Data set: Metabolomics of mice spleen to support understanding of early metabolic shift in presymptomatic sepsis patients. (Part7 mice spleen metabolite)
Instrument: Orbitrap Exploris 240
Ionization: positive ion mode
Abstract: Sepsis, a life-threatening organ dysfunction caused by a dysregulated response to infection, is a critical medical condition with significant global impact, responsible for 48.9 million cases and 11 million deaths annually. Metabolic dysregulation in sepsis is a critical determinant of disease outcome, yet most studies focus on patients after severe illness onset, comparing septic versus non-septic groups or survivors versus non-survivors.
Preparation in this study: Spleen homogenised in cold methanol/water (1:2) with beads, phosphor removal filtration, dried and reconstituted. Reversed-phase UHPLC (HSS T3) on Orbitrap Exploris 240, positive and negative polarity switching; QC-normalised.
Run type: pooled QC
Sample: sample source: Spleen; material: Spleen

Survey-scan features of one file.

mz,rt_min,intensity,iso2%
328.223,6.66,4.2e6,-
476.307,6.66,3.7e6,-
674.321,6.66,3.0e6,-
330.239,6.67,1.7e7,-
203.139,6.67,6.2e6,-
352.221,6.67,5.2e6,-
604.984,6.67,3.1e6,-
238.099,6.68,2.6e7,32
718.114,6.68,6.1e6,-
718.365,6.68,5.5e6,-
717.863,6.68,3.8e6,-
689.107,6.68,3.5e6,-
217.154,6.69,3.0e7,-
219.112,6.69,2.7e7,12
202.086,6.69,2.1e7,-
245.186,6.69,1.2e7,-
146.117,6.69,5.2e6,-
689.357,6.69,4.9e6,-
430.243,6.69,4.2e6,-
814.180,6.69,4.0e6,-
813.929,6.69,3.9e6,-
297.126,6.70,8.8e6,-
263.139,6.70,6.4e6,-
239.136,6.70,4.6e6,-
247.165,6.72,1.6e7,-
269.147,6.72,4.4e6,-
378.202,6.73,3.3e6,-
261.144,6.74,4.1e6,-
547.267,6.74,4.1e6,-
251.139,6.76,3.1e6,-
279.170,6.77,1.0e7,-
485.308,6.77,3.3e6,-
281.150,6.78,2.1e7,2
303.132,6.78,6.1e6,-
277.156,6.81,7.7e6,-
330.239,6.81,3.6e6,-
318.181,6.82,3.6e6,-
249.127,6.83,3.0e6,-
279.170,6.85,6.3e7,1
756.148,6.85,1.1e7,-
604.009,6.85,1.1e7,-
465.213,6.85,7.5e6,5
755.897,6.85,7.3e6,-
301.152,6.85,5.6e6,-
557.334,6.85,4.9e6,-
170.118,6.85,3.6e6,-
602.259,6.86,4.0e6,-
580.277,6.87,9.6e6,8
470.240,6.88,5.2e6,-
159.065,6.90,5.5e6,-
236.113,6.90,4.2e6,-
309.181,6.91,3.9e6,-
245.186,6.92,1.3e8,1
489.365,6.92,1.6e7,-
267.168,6.92,1.5e7,-
146.118,6.92,8.1e6,-
313.155,6.92,4.7e6,-
217.107,6.92,4.2e6,-
511.347,6.92,3.2e6,-
318.181,6.93,3.7e6,-
759.652,6.96,2.1e7,-
759.401,6.96,1.2e7,-
343.165,6.96,4.0e6,-
607.923,6.96,3.9e6,-
608.124,6.96,3.4e6,-
784.905,6.97,5.4e6,-
794.378,6.97,5.3e6,-
279.170,6.98,1.4e7,-
415.292,6.98,3.6e6,-
344.254,7.00,3.3e7,2
366.236,7.00,1.0e7,-
213.160,7.00,4.3e6,-
687.502,7.00,3.4e6,-
583.649,7.01,3.5e6,-
693.348,7.02,8.9e6,-
462.568,7.02,2.9e6,-
736.864,7.03,2.4e7,-
823.936,7.03,5.4e6,-
491.579,7.03,4.3e6,-
823.685,7.03,3.2e6,-
277.158,7.04,3.7e6,-
529.330,7.04,3.4e6,-
788.409,7.08,8.0e6,-
788.158,7.08,4.9e6,-
588.321,7.08,3.2e6,-
259.202,7.10,1.4e7,-
344.254,7.13,3.2e6,-
352.160,7.14,2.6e7,3
275.113,7.14,1.3e7,-
357.116,7.14,5.1e6,-
209.201,7.18,7.0e6,-
514.360,7.18,7.0e6,6
218.211,7.22,4.8e6,-
293.186,7.23,2.1e7,2
315.168,7.23,6.2e6,-
183.078,7.24,3.5e6,-
613.429,7.26,5.8e6,-
161.096,7.27,3.7e6,-
163.133,7.32,1.6e7,-
107.070,7.32,7.0e6,-
89.060,7.32,4.7e6,-
358.270,7.34,8.0e6,-
380.252,7.34,3.8e6,-
171.149,7.38,3.0e7,-
322.210,7.38,4.9e6,-
300.228,7.38,3.8e6,-
200.165,7.39,5.7e6,-
254.173,7.39,3.3e6,-
627.444,7.41,7.4e6,-
457.339,7.42,3.8e6,-
796.412,7.43,4.5e6,28
767.102,7.43,4.5e6,-
767.064,7.43,3.5e6,-
796.643,7.43,3.3e6,-
739.669,7.43,3.0e6,-
766.879,7.43,3.0e6,-
767.139,7.43,2.9e6,-
828.388,7.44,4.4e6,-
796.451,7.44,3.9e6,-
796.527,7.44,3.9e6,-
796.489,7.44,3.8e6,-
796.566,7.44,3.8e6,-
766.990,7.44,3.7e6,-
796.335,7.44,3.4e6,-
828.308,7.44,3.2e6,-
796.373,7.44,3.1e6,-
828.228,7.44,3.1e6,-
565.912,7.46,4.4e6,-
767.027,7.46,3.5e6,-
814.940,7.46,3.1e6,-
652.154,7.46,3.1e6,-
651.954,7.46,3.1e6,-
707.138,7.47,6.7e6,-
707.389,7.47,5.2e6,-
706.887,7.47,3.7e6,-
642.698,7.49,4.6e6,-
770.836,7.49,4.6e6,-
771.036,7.49,4.4e6,-
642.531,7.49,3.9e6,-
771.237,7.49,3.4e6,-
703.634,7.51,3.7e7,-
703.384,7.51,2.4e7,-
563.109,7.51,4.7e6,-
937.508,7.51,4.5e6,-
563.309,7.51,3.9e6,-
562.908,7.51,3.1e6,-
187.126,7.55,1.1e7,-
214.090,7.57,8.5e6,-
364.197,7.59,8.0e6,-
369.152,7.59,3.5e6,-
246.243,7.65,6.0e6,-
683.545,7.66,3.7e6,-
87.080,7.71,1.5e7,-
226.180,7.73,1.3e7,-
244.191,7.73,5.3e6,-
228.196,7.76,7.5e7,1
250.178,7.76,2.4e7,-
163.112,7.76,2.3e7,-
282.204,7.76,2.2e7,-
211.169,7.76,6.4e6,-
193.159,7.76,6.0e6,-
135.080,7.76,3.2e6,-
175.148,7.76,3.2e6,-
87.080,7.81,2.3e7,-
223.064,7.82,3.7e7,-
263.056,7.82,5.8e6,-
224.062,7.82,5.0e6,-
225.061,7.82,3.5e6,-
158.154,7.87,4.6e6,-
251.000,7.88,6.0e6,59
327.008,7.89,1.7e7,94
73.065,7.89,8.1e6,-
331.002,7.89,5.2e6,13
393.286,7.91,7.3e6,-
72.081,7.93,6.0e6,-
239.162,7.98,5.7e6,-
83.086,7.98,5.5e6,-
199.169,7.98,5.1e6,-
87.080,8.00,2.9e7,-
338.342,8.02,9.7e6,-
274.274,8.03,3.1e7,2
415.212,8.08,1.0e7,4
432.238,8.08,5.8e6,-
616.176,8.09,4.4e7,9
87.080,8.11,3.1e7,-
287.269,8.13,9.7e6,2
231.159,8.13,3.2e6,-
288.290,8.14,3.7e6,-
101.096,8.16,6.4e6,-
191.143,8.16,3.5e6,-
279.102,8.22,1.4e7,2
251.070,8.22,3.1e6,-
325.144,8.26,5.8e6,-
223.064,8.27,7.6e6,-
297.082,8.27,3.1e6,-
87.080,8.34,2.7e7,-
513.322,8.35,3.7e6,-
535.335,8.35,3.5e6,-
557.348,8.35,3.1e6,-
491.309,8.36,3.1e6,-
